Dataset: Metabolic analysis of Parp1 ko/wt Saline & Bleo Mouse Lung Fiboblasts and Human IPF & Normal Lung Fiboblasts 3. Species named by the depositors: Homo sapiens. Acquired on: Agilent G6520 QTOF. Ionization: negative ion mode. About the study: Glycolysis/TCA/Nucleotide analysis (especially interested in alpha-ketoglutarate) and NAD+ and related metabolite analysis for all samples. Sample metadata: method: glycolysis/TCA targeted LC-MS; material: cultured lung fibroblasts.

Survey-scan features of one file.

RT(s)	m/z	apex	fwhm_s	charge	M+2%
1782	227.201	1.3e3	51	-	-
1784	312.907	1.4e3	115	-	-
1785	235.180	1.7e3	114	-	-
1790	227.203	1.0e3	16	-	-
1802	263.051	1.1e3	9	-	-
1803	241.216	1.8e3	139	-	-
1803	284.264	1.2e3	20	-	-
1806	227.201	1.4e3	123	-	-
1809	265.147	1.2e3	70	-	-
1818	248.043	1.3e3	89	-	-
1818	136.934	1.2e3	39	-	-
1819	281.247	1.6e3	130	1	-
1822	253.213	1.1e3	6	-	-
1823	121.031	1.1e3	40	-	-
1824	780.027	1.1e3	142	-	-
1827	284.267	1.3e3	38	-	-
1831	193.053	1.9e3	193	-	-
1843	330.919	1.3e3	59	-	-
1844	248.044	1.2e3	14	-	-
1853	435.081	1.0e3	39	-	-
1859	121.031	1.1e3	32	-	-
1863	293.177	1.4e3	33	-	-
1864	261.057	2.9e3	135	-	-
1865	312.908	1.1e3	21	-	-
1867	249.031	3.3e3	8	-	-
1880	116.971	1.4e3	24	-	-
1881	284.266	1.4e3	79	-	-
1882	258.920	1.8e3	34	-	-
1886	330.918	1.2e3	57	-	-
1889	261.057	2.7e3	36	-	-
1896	311.167	1.4e3	58	-	-
1899	253.216	1.1e3	79	-	-
1903	235.181	1.3e3	38	-	-
1904	232.925	2.6e3	13	-	-
1912	248.042	1.4e3	104	-	-
1920	208.070	1.5e3	83	-	-
1925	121.034	1.0e3	10	-	-
1927	258.920	2.0e3	29	-	-
1927	116.971	1.2e3	24	-	-
1928	235.181	1.3e3	12	-	-
1928	780.026	1.2e3	53	-	-
1928	978.973	1.1e3	28	-	-
1929	193.054	1.5e3	5	-	-
1932	581.956	1.8e3	77	-	-
1933	171.138	1.7e3	94	-	-
1934	121.031	1.0e3	7	-	-
1937	227.201	1.4e3	39	-	-
1938	330.915	1.1e3	21	-	-
1940	116.971	1.2e3	62	-	-
1946	263.054	1.0e3	77	-	-
1949	284.266	1.5e3	42	-	-
1950	330.917	1.1e3	27	1	56
1958	134.894	1.9e3	202	-	-
1958	235.181	1.1e3	27	-	-
1959	121.032	1.1e3	23	-	-
1960	258.921	1.6e3	24	-	-
1962	311.168	1.2e3	116	-	-
1964	805.985	1.5e5	4	-	-
1964	896.015	1.2e4	4	1	-
1964	151.053	2.5e3	6	-	-
1964	241.216	1.8e3	101	-	-
1964	1046.005	1.5e3	16	-	-
1964	284.268	1.3e3	15	-	-
1964	305.245	1.1e3	11	-	-
1964	603.954	1.1e3	34	-	-
1974	330.919	1.1e3	23	-	-
1978	157.122	2.1e3	300	-	-
1978	227.199	1.5e3	50	-	-
1980	121.032	1.2e3	30	-	-
1987	235.179	1.1e3	31	-	-
1992	263.051	1.1e3	33	-	-
2002	208.071	1.3e3	7	-	-
2005	241.217	1.3e3	9	-	-
2007	121.030	1.0e3	34	-	-
2008	330.916	1.0e3	24	-	-
2011	253.217	1.3e3	116	-	-
2011	235.180	1.2e3	71	-	-
2018	208.069	1.1e3	8	-	-
2021	208.071	1.2e3	19	-	-
2023	281.247	1.6e3	58	-	-
2026	780.027	1.1e3	118	-	-
2033	312.908	1.1e3	29	-	-
2033	330.916	1.1e3	23	-	-
2036	248.042	1.4e3	65	-	-
2040	121.033	1.0e3	23	-	-
2045	208.074	1.3e3	13	-	-
2047	171.137	1.7e3	101	-	-
2054	435.082	1.3e3	150	1	-
2056	286.907	1.3e3	8	-	-
2061	249.033	4.6e3	287	-	-
2069	263.052	1.3e3	79	-	-
2070	435.083	1.4e3	21	-	-
2072	171.137	1.5e3	38	-	-
2072	241.215	1.3e3	27	-	-
2073	248.042	1.3e3	28	-	-
2075	194.904	1.1e3	17	-	-
2076	235.179	1.1e3	33	-	-
2077	227.198	1.3e3	10	-	-
2077	330.918	1.2e3	37	-	-
2083	256.235	2.7e3	19	-	-
